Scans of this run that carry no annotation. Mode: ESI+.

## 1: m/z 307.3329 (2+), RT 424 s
> 70 %:
289.3223
10–30 %:
164.9201 171.0135 259.3117 271.3118
≤ 10 %:
56.0495 67.0541 81.0698 95.0854 109.1010

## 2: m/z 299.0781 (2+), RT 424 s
> 70 %:
301.0585
10–30 %:
285.0270
≤ 10 %:
283.0481

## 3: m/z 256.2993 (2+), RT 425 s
> 70 %:
256.2992
≤ 10 %:
57.0699 60.0807 60.3616 63.2179 88.0751 122.1057 154.1465 199.4836 272.5083

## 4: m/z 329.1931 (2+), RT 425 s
> 70 %:
98.9840
10–30 %:
123.0411 164.9202 329.1943
≤ 10 %:
174.9916 176.9886 181.0837 183.0620 197.0781 255.1208

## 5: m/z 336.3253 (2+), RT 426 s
> 70 %:
69.0697 81.0698 83.0854 95.0852 319.2994
30–70 %:
57.0700 89.0597 109.1010 301.2880 336.3264

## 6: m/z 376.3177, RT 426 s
> 70 %:
376.3181
≤ 10 %:
51.7639 56.1669 59.8333 68.1171 88.3671 108.4546 174.5061 283.1104 297.7381

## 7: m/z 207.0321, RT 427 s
> 70 %:
60.0556 91.0540 207.0312
30–70 %:
95.0855 119.0860 133.1012 147.1170 189.1636 202.0080
10–30 %:
68.0882

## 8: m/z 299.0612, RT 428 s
> 70 %:
285.0273
30–70 %:
283.0484
10–30 %:
91.0569 268.9970 299.0606
≤ 10 %:
73.0467 128.9531 164.9202 227.0412 258.9168

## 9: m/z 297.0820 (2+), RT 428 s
> 70 %:
299.0609
10–30 %:
283.0296
≤ 10 %:
266.9984 281.0500

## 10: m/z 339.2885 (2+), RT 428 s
> 70 %:
69.0699 339.2880
30–70 %:
81.0696 83.0854 95.0853 97.1011 109.1011 121.1008 135.1165 164.9206

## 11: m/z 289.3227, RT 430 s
> 70 %:
171.0136
30–70 %:
289.3221
10–30 %:
153.0030 155.0187 239.1122
≤ 10 %:
56.0496 137.0080 223.1153 259.3117 271.3116

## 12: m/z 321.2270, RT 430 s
> 70 %:
98.9840 149.0230
30–70 %:
80.9476 87.9928 104.9920 180.9565 278.7665
10–30 %:
88.9133 100.9308 202.0772

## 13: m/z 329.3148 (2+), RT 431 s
> 70 %:
98.9839 329.3143
10–30 %:
164.9206
≤ 10 %:
91.9968 120.4238 121.1012 129.0184 139.0018 176.9890 302.2443

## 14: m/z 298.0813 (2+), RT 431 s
> 70 %:
300.0615
10–30 %:
284.0302
≤ 10 %:
267.9985 282.0512

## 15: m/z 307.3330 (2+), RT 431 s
> 70 %:
289.3222
30–70 %:
164.9202
10–30 %:
81.0698 171.0134 259.3114 271.3116
≤ 10 %:
95.0855 109.1012 123.1163 289.2536

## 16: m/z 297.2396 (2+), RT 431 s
> 70 %:
299.0609
10–30 %:
281.0503 283.0298
≤ 10 %:
266.9983

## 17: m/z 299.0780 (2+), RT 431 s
> 70 %:
301.0588
10–30 %:
285.0271
≤ 10 %:
268.9961 283.0485

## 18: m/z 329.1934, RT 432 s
> 70 %:
98.9840
10–30 %:
129.0179 164.9203 255.1197 329.1936
≤ 10 %:
123.0412 174.9922 197.0772 211.7934 284.2336

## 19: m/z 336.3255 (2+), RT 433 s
> 70 %:
81.0698 83.0854 95.0852 319.2986
30–70 %:
57.0699 69.0698 97.1010 109.1010 301.2875 336.3243

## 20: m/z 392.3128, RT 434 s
> 70 %:
262.1771
10–30 %:
81.0184
≤ 10 %:
91.9908 94.0261 141.0722 164.9203 392.3148

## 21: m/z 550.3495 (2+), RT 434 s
> 70 %:
184.0731
≤ 10 %:
86.0963 91.9917 92.4015 104.1066

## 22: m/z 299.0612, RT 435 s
> 70 %:
285.0275
30–70 %:
283.0471
10–30 %:
91.0572 268.9962 299.0611
≤ 10 %:
73.0467 164.9205 225.0432 227.0399 284.0326

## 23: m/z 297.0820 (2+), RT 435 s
> 70 %:
299.0608
10–30 %:
281.0501 283.0295
≤ 10 %:
91.0572 266.9979

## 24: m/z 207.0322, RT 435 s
> 70 %:
60.0556 207.0324
30–70 %:
67.0798 69.9547 69.9633 91.0538 170.8704 174.1547

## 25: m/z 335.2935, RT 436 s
> 70 %:
81.0696 95.0854 164.9205
30–70 %:
82.8739 109.1008 123.1161 175.1945 250.8975

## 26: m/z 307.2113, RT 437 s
> 70 %:
164.9200 289.3224
10–30 %:
171.0137 259.3121 271.3117
≤ 10 %:
62.9817 67.0540 69.0700 95.0853 239.1120

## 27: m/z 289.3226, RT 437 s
> 70 %:
171.0135
10–30 %:
153.0029 155.0186 239.1125 289.3223
≤ 10 %:
137.0078 191.1793 223.1178 259.3122

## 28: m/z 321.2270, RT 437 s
> 70 %:
80.9475 98.9838 149.0229
30–70 %:
89.0603 95.0854 121.1011 267.1822 302.3511

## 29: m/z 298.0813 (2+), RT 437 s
> 70 %:
300.0614
10–30 %:
284.0301
≤ 10 %:
282.0504

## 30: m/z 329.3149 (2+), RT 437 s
> 70 %:
98.9839
30–70 %:
329.3137
10–30 %:
105.0696 164.9202
≤ 10 %:
117.2001 120.8720 123.0416 142.3820 173.8693 181.0829

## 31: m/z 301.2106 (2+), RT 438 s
> 70 %:
301.2107
30–70 %:
303.0564
10–30 %:
164.9198
≤ 10 %:
60.3439 67.9951 108.6007 121.1015 235.1865 272.5627 287.0277

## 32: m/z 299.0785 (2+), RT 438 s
> 70 %:
301.0584
10–30 %:
283.0476 285.0278
≤ 10 %:
91.0572 268.9961

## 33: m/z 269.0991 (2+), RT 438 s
> 70 %:
269.0987
30–70 %:
104.9921
10–30 %:
241.0676
≤ 10 %:
62.9816 186.9951

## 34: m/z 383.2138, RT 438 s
> 70 %:
301.2105
10–30 %:
104.9920
≤ 10 %:
57.0698 62.9818 71.0857 95.0853 164.9199 301.1755

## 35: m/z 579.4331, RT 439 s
> 70 %:
301.2106

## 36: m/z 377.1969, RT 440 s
> 70 %:
89.0595
30–70 %:
57.0700 59.0491 69.0335 71.0854 108.0080 253.0380

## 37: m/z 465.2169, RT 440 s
> 70 %:
301.2104
30–70 %:
104.9921
≤ 10 %:
51.9038 80.1097 91.8638 171.1370 244.2377

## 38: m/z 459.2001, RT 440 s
> 70 %:
104.9921
30–70 %:
301.2092 459.2004
≤ 10 %:
121.1162

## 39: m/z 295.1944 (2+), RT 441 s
> 70 %:
313.2041
10–30 %:
295.1924
≤ 10 %:
56.9649

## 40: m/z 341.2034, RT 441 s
> 70 %:
62.9817
10–30 %:
164.9208 283.0682 299.0601
≤ 10 %:
120.8713 176.1302

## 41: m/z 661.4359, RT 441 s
> 70 %:
301.2102
10–30 %:
184.0735
≤ 10 %:
104.9921 355.9454

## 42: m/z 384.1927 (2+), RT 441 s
> 70 %:
302.2139
10–30 %:
104.9922 301.2111
≤ 10 %:
75.5767 91.9972 105.9954 107.8975 254.2970 272.0692 319.1636

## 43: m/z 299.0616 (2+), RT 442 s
> 70 %:
301.0587
10–30 %:
285.0272
≤ 10 %:
91.0571 283.0475 299.0611

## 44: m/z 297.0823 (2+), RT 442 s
> 70 %:
299.0609
10–30 %:
281.0501 283.0298

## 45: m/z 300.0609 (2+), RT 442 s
> 70 %:
302.0593
10–30 %:
286.0269
≤ 10 %:
104.7743 138.9079 144.1763 149.8001 182.7330 267.0942 284.0496 300.0616

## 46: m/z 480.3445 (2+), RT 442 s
> 70 %:
104.1067 339.2883 480.3440
30–70 %:
86.0962 184.0732
10–30 %:
62.0601 95.0854 124.9993 181.0253 240.0987

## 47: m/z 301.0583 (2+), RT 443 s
> 70 %:
303.0566
30–70 %:
55.9730 122.1372 270.1279 289.9158
10–30 %:
71.1839 118.5857

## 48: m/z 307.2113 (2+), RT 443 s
> 70 %:
164.9204 289.3228
30–70 %:
171.0138
10–30 %:
259.3122
≤ 10 %:
56.0495 95.0851 158.7856 223.1154 239.1122 271.3125

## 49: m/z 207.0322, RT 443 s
> 70 %:
60.0556
30–70 %:
58.9754 89.9115 95.0855 121.1007 123.1165 173.0112 184.0939

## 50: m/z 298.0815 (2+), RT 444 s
> 70 %:
300.0615
10–30 %:
284.0303
≤ 10 %:
282.0508

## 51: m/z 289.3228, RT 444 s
> 70 %:
171.0136
10–30 %:
153.0031 155.0188 239.1125 289.3221
≤ 10 %:
137.0083 223.1182

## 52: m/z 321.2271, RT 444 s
> 70 %:
98.9841 149.0233
30–70 %:
97.0258

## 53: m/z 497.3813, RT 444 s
> 70 %:
104.1069 184.0736
30–70 %:
62.9818 136.8594 144.0928 146.0221 203.1362 210.9131 328.1008 494.7439

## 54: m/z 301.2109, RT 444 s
> 70 %:
301.2105
≤ 10 %:
53.0525 142.0143 269.1001

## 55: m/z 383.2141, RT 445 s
> 70 %:
301.2107
10–30 %:
104.9921
≤ 10 %:
71.0853 164.9201

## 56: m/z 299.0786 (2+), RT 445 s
> 70 %:
301.0586
10–30 %:
283.0480 285.0273
≤ 10 %:
268.9962

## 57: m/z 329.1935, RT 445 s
> 70 %:
98.9840
10–30 %:
129.0184 164.9200 197.0788 255.1199 329.1943
≤ 10 %:
78.0705 114.1347 181.0853 191.0806

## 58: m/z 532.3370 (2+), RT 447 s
> 70 %:
104.1067 473.2618
30–70 %:
146.9814
10–30 %:
86.0964 327.2882
≤ 10 %:
64.9736 139.9564 161.2251 355.3140 532.3316

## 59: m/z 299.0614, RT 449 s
> 70 %:
285.0275
30–70 %:
283.0475 299.0610
10–30 %:
267.0140 268.9949
≤ 10 %:
73.0465 91.0571 149.8221 150.9114 267.2114

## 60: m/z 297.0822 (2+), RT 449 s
> 70 %:
299.0609
10–30 %:
281.0502 283.0296
≤ 10 %:
91.0572 266.9982

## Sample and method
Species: Homo sapiens
MS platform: Thermo Q Exactive Orbitrap
Preparation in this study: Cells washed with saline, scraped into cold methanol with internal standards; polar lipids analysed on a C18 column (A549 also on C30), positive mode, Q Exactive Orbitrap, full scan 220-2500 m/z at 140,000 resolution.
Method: reversed phase C18, positive mode
Genotype: wild type
Treatment: 13C3 serine tracer
Material: lung cancer cells
Strain: A549
Time: 24 hours
Dataset: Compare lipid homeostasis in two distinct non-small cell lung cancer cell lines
